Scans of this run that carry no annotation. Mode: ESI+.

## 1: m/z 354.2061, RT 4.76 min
strong (>30%): 354.205
medium (5-30%): 282.105 321.173 352.331
weak (<5%): 170.106 171.125 177.166 185.116 212.096 249.185 278.245 282.139 305.775 313.671 335.223 335.299 337.182 352.199

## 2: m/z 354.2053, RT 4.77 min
strong (>30%): 354.208
medium (5-30%): 110.100 135.117 147.115 177.069 182.061 217.165 245.244 282.111 282.145 352.136 352.218 352.332
weak (<5%): 83.083 216.101 221.061 288.237 299.198

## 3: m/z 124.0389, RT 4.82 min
strong (>30%): 124.039
medium (5-30%): 123.054 124.084
weak (<5%): 123.031

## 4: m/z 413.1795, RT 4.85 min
strong (>30%): 413.178
medium (5-30%): 109.101 117.072 132.015 135.113 157.083 177.055 228.106 234.104 278.116 294.212 342.174 348.256 371.213 379.245 383.181 410.267 411.190

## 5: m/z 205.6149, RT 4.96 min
strong (>30%): 194.107 203.111
medium (5-30%): 118.048 124.088 128.097 131.001 144.063 167.088 169.051 172.115 176.072 181.112 183.018 184.156 185.099 195.112 203.055 204.110

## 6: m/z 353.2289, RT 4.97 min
strong (>30%): 353.227
medium (5-30%): 97.104 107.086 201.174 261.185 310.155 323.159 351.220
weak (<5%): 214.041 234.086 248.201 251.069 275.035 297.188 318.073 333.186 333.242 344.187

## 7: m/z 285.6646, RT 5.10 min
strong (>30%): 215.119 224.124 233.131 242.136 260.146 272.155
medium (5-30%): 131.084 147.115 177.087 187.101 200.115 206.116 245.118 251.139 263.147 272.120 274.156 283.162

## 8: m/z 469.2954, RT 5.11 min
strong (>30%): 355.261 373.273 410.256 411.224 419.260 419.769 429.230 446.280 446.783 447.239 457.784 465.248
medium (5-30%): 392.250 428.266 428.773 448.244 448.780 458.287

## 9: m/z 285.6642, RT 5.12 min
strong (>30%): 224.123 233.128 242.140 251.141 260.147 272.150 274.156
medium (5-30%): 131.087 215.122 235.105 236.144 242.222 254.194 263.152 270.179 271.126 272.107 284.161

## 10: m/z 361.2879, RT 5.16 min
strong (>30%): 81.069 83.085 91.059 130.072 133.105 147.113 149.063 175.115 175.145 207.174 214.095 225.159 252.308 273.181 325.272 329.117 341.241 345.179

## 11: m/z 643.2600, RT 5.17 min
strong (>30%): 643.254
medium (5-30%): 173.089 175.818 242.110 295.082 353.226 447.245 448.739 463.201 483.235 522.182 584.863 586.675 640.369 640.769 641.213 641.255 641.362

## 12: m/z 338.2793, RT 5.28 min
strong (>30%): 338.281
medium (5-30%): 166.134 226.156
weak (<5%): 109.033 142.089 157.096 189.114 228.193 266.154 278.147 288.218 289.687 294.129 295.183 319.182 321.202 322.139 323.190

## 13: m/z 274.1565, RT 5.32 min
strong (>30%): 161.131 215.120 224.123 233.128 260.145 263.151
medium (5-30%): 85.065 102.136 162.057 163.111 164.067 173.105 183.096 205.086 209.124 237.048 239.060 260.122

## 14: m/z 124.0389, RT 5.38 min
strong (>30%): 124.040
weak (<5%): 80.049

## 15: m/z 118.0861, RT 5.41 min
strong (>30%): 118.086
medium (5-30%): 100.992 107.021

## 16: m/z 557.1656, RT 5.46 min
strong (>30%): 177.054 345.095 557.168
medium (5-30%): 145.028 169.051 178.057 285.076 345.031 475.331 545.829 555.281
weak (<5%): 121.063 124.017 156.075 213.159 503.324 519.313 539.331

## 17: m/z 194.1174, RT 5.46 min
strong (>30%): 194.119
medium (5-30%): 83.086 99.988 119.084 131.051 134.100 135.047 138.953 141.084 148.962 152.974 171.991 175.156 177.115 182.115
weak (<5%): 170.970

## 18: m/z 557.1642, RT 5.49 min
strong (>30%): 145.031 169.052 177.051 345.095
medium (5-30%): 120.150 167.074 178.054 181.102 270.179 271.065 346.097 433.701 448.131 458.331 495.196 531.308 555.292 555.378

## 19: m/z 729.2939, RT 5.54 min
strong (>30%): 729.298
medium (5-30%): 129.103 385.146 681.638 726.339
weak (<5%): 227.103 230.113 420.120 429.233 466.195 535.738 540.658 557.206 568.266 643.239 708.250 710.864 711.353

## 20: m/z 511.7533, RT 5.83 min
strong (>30%): 500.248 500.745
medium (5-30%): 261.027 279.036 481.085 491.240 491.744 501.248 501.753
weak (<5%): 133.102 170.996 189.164 215.180 219.018 237.027 280.060 335.031 425.095

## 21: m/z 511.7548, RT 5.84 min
strong (>30%): 500.247 500.749
medium (5-30%): 229.197 261.028 279.039 425.092 481.083 491.242 491.745 501.249
weak (<5%): 133.100 135.118 189.005 194.994 219.014 335.029 377.042 511.757

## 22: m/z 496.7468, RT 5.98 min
strong (>30%): 485.241 485.744
medium (5-30%): 135.117 170.999 189.171 249.025 305.017 451.077 476.238 486.231
weak (<5%): 191.179 213.001 265.062 476.736 478.951 485.338 486.744 494.245

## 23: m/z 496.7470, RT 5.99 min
strong (>30%): 485.238 485.741
medium (5-30%): 121.101 159.113 228.193 231.026 305.018 440.802 446.246 447.689 451.082 455.316 459.337 476.299 486.212 486.247 486.751 494.288

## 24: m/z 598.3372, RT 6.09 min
strong (>30%): 162.056 208.059
medium (5-30%): 146.063 190.052 191.053 209.062 259.113 266.301 356.997 361.198 388.222 463.319 541.349 563.260 577.308 594.333 596.338 598.341

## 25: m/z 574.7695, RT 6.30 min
strong (>30%): 481.086 563.263 563.767
medium (5-30%): 184.077 189.001 207.174 252.037 261.027 279.037 335.031 353.202 423.375 425.093 482.092 522.855 523.277 554.255 564.268

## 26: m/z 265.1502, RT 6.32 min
strong (>30%): 81.072 107.084 154.066 162.135 165.065 180.089 190.086 213.091 214.098 234.754 234.968 242.134 243.131 244.121 245.136 246.085 246.122 254.133

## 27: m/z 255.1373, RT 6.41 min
strong (>30%): 232.124
medium (5-30%): 130.085 177.091 195.086 197.108 204.114 214.112 215.057 223.117 224.128 227.144 228.133 233.071 234.150 236.073 241.124 244.132 251.144

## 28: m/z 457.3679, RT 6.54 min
strong (>30%): 95.086 119.086 145.101 149.133 175.148 177.164 187.147 189.169 191.181 201.165 205.158 215.178 219.173 233.190 421.347 439.358 455.346 457.361

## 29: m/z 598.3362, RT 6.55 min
strong (>30%): 162.055 208.059
medium (5-30%): 163.060 190.050 209.061 355.261
weak (<5%): 131.085 144.045 191.051 208.016 213.162 356.265 553.704 562.317 580.328 596.226 596.356 598.333

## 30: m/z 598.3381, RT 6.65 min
strong (>30%): 162.055 208.059 355.265
medium (5-30%): 163.058 164.061 190.049 192.063 194.125 197.131 201.123 201.165 209.066 215.181 227.148 356.260 580.312 596.395 598.336

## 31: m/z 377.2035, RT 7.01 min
strong (>30%): 190.985 232.995 251.006
medium (5-30%): 81.071 95.087 98.974 119.090 133.100 147.120 172.976 201.165 203.181 205.200 208.996 229.191 269.016 287.212 328.673

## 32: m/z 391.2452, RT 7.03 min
strong (>30%): 391.248
medium (5-30%): 130.008 132.068 156.082 225.130 287.217 346.187 352.767 389.279
weak (<5%): 110.066 134.025 163.078 187.150 279.191 298.161 340.253 345.198 367.203

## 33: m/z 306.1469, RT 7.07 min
strong (>30%): 88.041 216.113 235.125 246.121 276.137 288.140 306.147
medium (5-30%): 105.034 187.092 194.912 208.102 209.108 228.981 246.082 275.180 276.050 290.206 294.775

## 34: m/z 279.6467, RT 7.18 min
strong (>30%): 125.000 240.098
medium (5-30%): 81.062 98.967 103.905 109.079 172.952 191.017 209.059 213.935 222.127 228.972 236.140 241.113 246.034 246.992 254.183 254.996

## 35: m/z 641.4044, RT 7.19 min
strong (>30%): 641.403
medium (5-30%): 638.398 638.890 639.396
weak (<5%): 134.060 147.125 152.070 155.011 203.182 265.108 275.202 306.861 376.065 494.217 597.339 605.388 615.362 625.461

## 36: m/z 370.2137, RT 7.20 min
strong (>30%): 347.198 347.696 358.706
medium (5-30%): 98.973 147.115 158.988 177.006 195.019 243.212 329.187 338.197 338.697 339.189 348.200 349.701 350.205 351.250 356.203

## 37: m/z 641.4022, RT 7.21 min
strong (>30%): 641.401
medium (5-30%): 152.072 638.408
weak (<5%): 117.094 165.091 174.124 208.055 255.105 267.100 461.219 539.258 603.418 621.367 624.366 637.785 638.351 639.359 639.396

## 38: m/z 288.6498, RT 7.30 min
strong (>30%): 86.095 104.110 184.072 240.101 256.015 256.088 279.135 287.135
medium (5-30%): 81.073 95.085 109.105 124.999 165.036 197.071 221.117 226.058 235.053 274.038

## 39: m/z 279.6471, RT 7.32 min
strong (>30%): 104.106 184.072 210.970
medium (5-30%): 95.088 112.992 118.921 124.998 125.014 136.932 139.031 152.014 154.944 158.036 167.109 180.955 198.964 228.977 270.087

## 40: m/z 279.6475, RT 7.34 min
strong (>30%): 104.101 123.114 131.001 143.108 149.128 154.943 162.944 167.102 184.072 197.915 228.973 234.942 240.098 249.110 250.114 258.042 271.146 275.171

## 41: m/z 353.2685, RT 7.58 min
strong (>30%): 123.043 333.240 336.329 351.253 353.264
medium (5-30%): 81.072 93.071 99.080 100.084 123.114 124.049 133.104 135.078 135.113 147.114 243.209 279.237 334.248

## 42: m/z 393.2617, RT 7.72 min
strong (>30%): 393.263
medium (5-30%): 121.097 149.109 189.159 218.889 239.241 249.054 253.139 254.059 272.876 280.965 282.346 286.927 338.164 349.833 373.307 390.814 391.335

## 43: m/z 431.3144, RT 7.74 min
strong (>30%): 253.194 271.205 413.303 431.311
medium (5-30%): 81.071 145.097 147.116 157.100 159.116 175.112 197.131 211.150 238.175 269.189 326.267 355.261 429.263 429.306

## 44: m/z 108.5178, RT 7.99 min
strong (>30%): 87.005 87.035 96.009 106.007
medium (5-30%): 89.952 98.014 98.861

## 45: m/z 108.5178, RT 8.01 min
strong (>30%): 87.005 96.011
medium (5-30%): 78.001 86.008 96.041 106.017

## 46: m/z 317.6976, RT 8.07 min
strong (>30%): 133.104 155.040 215.148 249.045 250.153 256.157 275.132 278.937 284.859 288.686 294.679 303.686 304.194 306.186 306.696 315.186 315.696
medium (5-30%): 285.172

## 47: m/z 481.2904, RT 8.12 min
strong (>30%): 155.009 173.019 229.045 313.272 481.290
medium (5-30%): 98.984 123.117 235.246 247.053 407.262 441.360 478.325 479.322
weak (<5%): 75.047 291.268 327.284 443.355 449.269

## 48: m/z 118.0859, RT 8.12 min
strong (>30%): 118.086
medium (5-30%): 76.935

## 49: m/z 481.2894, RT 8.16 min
strong (>30%): 155.009 173.017 229.045 481.291
medium (5-30%): 95.084 97.100 98.984 191.140 247.062 290.080 300.128 313.271 341.305 407.247 433.265 441.293 479.275 479.352

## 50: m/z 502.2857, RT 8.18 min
strong (>30%): 415.257 433.261 451.270 465.333 479.269 499.339
medium (5-30%): 142.030 243.240 251.028 361.765 397.240 434.266 443.358 451.227 452.268 480.259 500.335 500.397

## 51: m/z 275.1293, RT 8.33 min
strong (>30%): 121.092 136.934 154.943 158.109 160.026 172.952 190.959 192.954 204.138 211.153 228.069 244.082 246.989 247.997 261.178 263.132 264.134 265.881

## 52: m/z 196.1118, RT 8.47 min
strong (>30%): 149.012 167.020 196.112
medium (5-30%): 81.068 93.072 95.087 101.941 109.106 114.947 131.000 131.085 133.103 135.119 149.133 149.811 150.019 167.090 185.039

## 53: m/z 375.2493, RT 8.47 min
strong (>30%): 375.248
medium (5-30%): 123.043 361.270 373.251
weak (<5%): 95.087 125.050 149.015 184.070 278.220 322.209 330.328 335.197 341.256 345.161 355.728 358.168 372.737 373.201

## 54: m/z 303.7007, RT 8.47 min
strong (>30%): 292.193 292.694
medium (5-30%): 97.070 118.921 136.932 158.042 161.048 184.074 199.150 228.979 251.166 260.174 289.688 291.168 292.149 293.691 299.675 301.714

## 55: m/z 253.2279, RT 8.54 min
strong (>30%): 253.226
medium (5-30%): 127.086 152.046 171.027 173.132 209.016 216.151 225.135 232.115 241.937
weak (<5%): 165.160 191.112 207.139 229.055 239.147

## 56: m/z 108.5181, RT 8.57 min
strong (>30%): 87.003 96.010
medium (5-30%): 78.000 86.008 105.014

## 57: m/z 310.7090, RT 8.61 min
strong (>30%): 240.164 292.260 299.201 299.703
medium (5-30%): 203.177 231.158 249.168 258.168 287.695 288.196 293.266 297.200 308.207 308.703 309.129
weak (<5%): 121.100 269.132 309.208

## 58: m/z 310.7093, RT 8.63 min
strong (>30%): 240.163 299.200 299.702
medium (5-30%): 95.084 119.087 161.130 211.144 231.158 232.164 249.168 250.171 264.266 270.221 287.690 292.267 300.205 308.705
weak (<5%): 258.176

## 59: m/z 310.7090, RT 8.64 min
strong (>30%): 240.165 299.202 299.704
medium (5-30%): 121.104 136.929 161.128 203.185 249.170 259.169 269.127 278.146 288.193 292.261 296.702 300.199 300.706 308.205 308.708

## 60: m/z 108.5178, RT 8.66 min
strong (>30%): 98.513
medium (5-30%): 85.507 87.006 87.488 96.011 97.507 97.642 99.516 107.013
weak (<5%): 87.709 97.591 97.617

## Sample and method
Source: Mus musculus
Instrument: maXis
Preparation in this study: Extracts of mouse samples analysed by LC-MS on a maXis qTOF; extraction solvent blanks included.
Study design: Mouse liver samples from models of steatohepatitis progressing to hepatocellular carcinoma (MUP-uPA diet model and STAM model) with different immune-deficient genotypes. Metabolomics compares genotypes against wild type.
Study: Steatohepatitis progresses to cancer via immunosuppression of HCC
